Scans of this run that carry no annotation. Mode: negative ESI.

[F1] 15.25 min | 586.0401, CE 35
strong (above 15% of base peak): 199.947, 303.984, 396.057, 436.153, 482.122, 526.004 | weak (below 15%): 378.127, 466.190, 495.925, 568.135

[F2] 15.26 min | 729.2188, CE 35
strong (above 15% of base peak): 385.187, 387.037, 632.468, 669.194 | weak (below 15%): 386.435, 683.779

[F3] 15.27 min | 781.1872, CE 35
strong (above 15% of base peak): 334.920, 421.003, 439.122, 499.043, 625.122, 696.697, 707.399, 744.997 | weak (below 15%): 462.844, 589.052

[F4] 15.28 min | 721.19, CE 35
strong (above 15% of base peak): 361.011, 379.060, 421.366 | weak (below 15%): 259.168, 305.059, 675.064

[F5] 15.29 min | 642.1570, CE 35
strong (above 15% of base peak): 300.102 | weak (below 15%): 259.012, 350.328, 381.980, 543.958, 596.184, 603.921

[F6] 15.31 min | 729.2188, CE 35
strong (above 15% of base peak): 285.294, 368.918, 386.280, 550.258, 632.206, 707.163

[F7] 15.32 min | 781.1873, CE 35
strong (above 15% of base peak): 336.425, 707.354, 762.962 | weak (below 15%): 439.093

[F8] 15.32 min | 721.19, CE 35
strong (above 15% of base peak): 378.094, 379.154, 383.327, 559.060, 703.460 | weak (below 15%): 601.309

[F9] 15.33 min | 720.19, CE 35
strong (above 15% of base peak): 377.232, 548.288 | weak (below 15%): 377.837, 528.065

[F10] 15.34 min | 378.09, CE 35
strong (above 15% of base peak): 160.965, 161.994, 178.947 | weak (below 15%): 115.074, 142.891, 180.114, 263.744, 280.924, 340.970

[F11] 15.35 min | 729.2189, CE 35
strong (above 15% of base peak): 302.209, 325.241, 332.152, 344.095, 385.148, 387.167, 388.211, 447.106

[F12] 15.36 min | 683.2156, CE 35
strong (above 15% of base peak): 281.063, 340.911, 502.974, 604.795, 622.600, 623.230 | weak (below 15%): 204.912, 501.738, 665.444

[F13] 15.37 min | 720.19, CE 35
strong (above 15% of base peak): 255.123, 377.174, 517.002, 527.304, 673.656

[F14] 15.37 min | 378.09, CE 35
strong (above 15% of base peak): 160.976, 162.042, 178.971 | weak (below 15%): 130.908, 143.180, 180.009, 263.766, 281.115, 341.172, 342.096

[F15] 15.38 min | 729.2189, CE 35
strong (above 15% of base peak): 387.366, 533.195, 632.131, 643.692, 671.102 | weak (below 15%): 388.717, 538.994

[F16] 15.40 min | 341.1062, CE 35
strong (above 15% of base peak): 161.010, 178.952 | weak (below 15%): 138.973, 177.163, 280.857, 295.152, 302.956, 305.113, 323.042

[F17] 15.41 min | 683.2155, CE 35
strong (above 15% of base peak): 179.037, 280.270, 322.990, 341.334, 442.968, 501.253, 623.160, 665.248

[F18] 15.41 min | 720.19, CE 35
strong (above 15% of base peak): 377.148, 378.033, 479.850, 528.108, 662.942 | weak (below 15%): 292.005, 558.724, 599.698, 659.947, 673.563

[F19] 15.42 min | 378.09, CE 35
strong (above 15% of base peak): 160.950, 162.040, 178.907, 180.002 | weak (below 15%): 120.093, 143.046, 144.101, 261.777, 280.942, 332.334

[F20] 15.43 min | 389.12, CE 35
strong (above 15% of base peak): 160.984, 163.038, 341.031, 342.959 | weak (below 15%): 161.944, 179.041, 181.222, 301.126, 341.953, 343.777

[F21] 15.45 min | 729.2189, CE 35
strong (above 15% of base peak): 342.245, 385.269, 386.151, 387.263, 444.995, 605.092, 665.227 | weak (below 15%): 324.973, 550.996, 668.558

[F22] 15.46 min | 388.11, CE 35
strong (above 15% of base peak): 160.832, 161.987, 180.136, 298.219, 342.225 | weak (below 15%): 281.005, 324.219, 343.991, 368.212, 370.316

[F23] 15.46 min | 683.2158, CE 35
strong (above 15% of base peak): 340.948, 604.898 | weak (below 15%): 386.676, 595.365, 622.880

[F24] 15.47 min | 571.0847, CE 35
strong (above 15% of base peak): 191.043, 228.923, 511.082 | weak (below 15%): 274.705, 348.876, 391.152, 409.036, 450.839, 493.013

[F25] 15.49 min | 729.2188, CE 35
strong (above 15% of base peak): 386.208, 387.205, 557.585, 669.375 | weak (below 15%): 325.008, 385.231, 399.665, 566.819, 582.126, 683.321

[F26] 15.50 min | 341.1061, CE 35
strong (above 15% of base peak): 100.961, 160.986, 178.797, 323.046 | weak (below 15%): 208.997, 236.891, 261.145, 281.175, 295.044, 297.033

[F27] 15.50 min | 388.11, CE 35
strong (above 15% of base peak): 161.038, 341.404, 342.040 | weak (below 15%): 162.013, 179.067, 180.031, 281.759, 308.134, 315.218, 329.162

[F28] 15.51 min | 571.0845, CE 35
strong (above 15% of base peak): 191.015, 229.053, 409.209, 511.126 | weak (below 15%): 391.015

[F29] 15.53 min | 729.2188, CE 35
strong (above 15% of base peak): 321.868, 325.203, 325.952, 385.260, 386.255, 387.273, 537.253, 609.327, 668.989, 682.483

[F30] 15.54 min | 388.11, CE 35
strong (above 15% of base peak): 161.066, 162.041, 341.122, 342.054 | weak (below 15%): 150.020, 178.823, 192.785, 263.793, 281.795, 290.098

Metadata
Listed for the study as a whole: food metagenome, blank sample
Mass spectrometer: LTQ-FT (Thermo Fisher Scientific)
Run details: organism: food metagenome; food: Liquid milk
Project: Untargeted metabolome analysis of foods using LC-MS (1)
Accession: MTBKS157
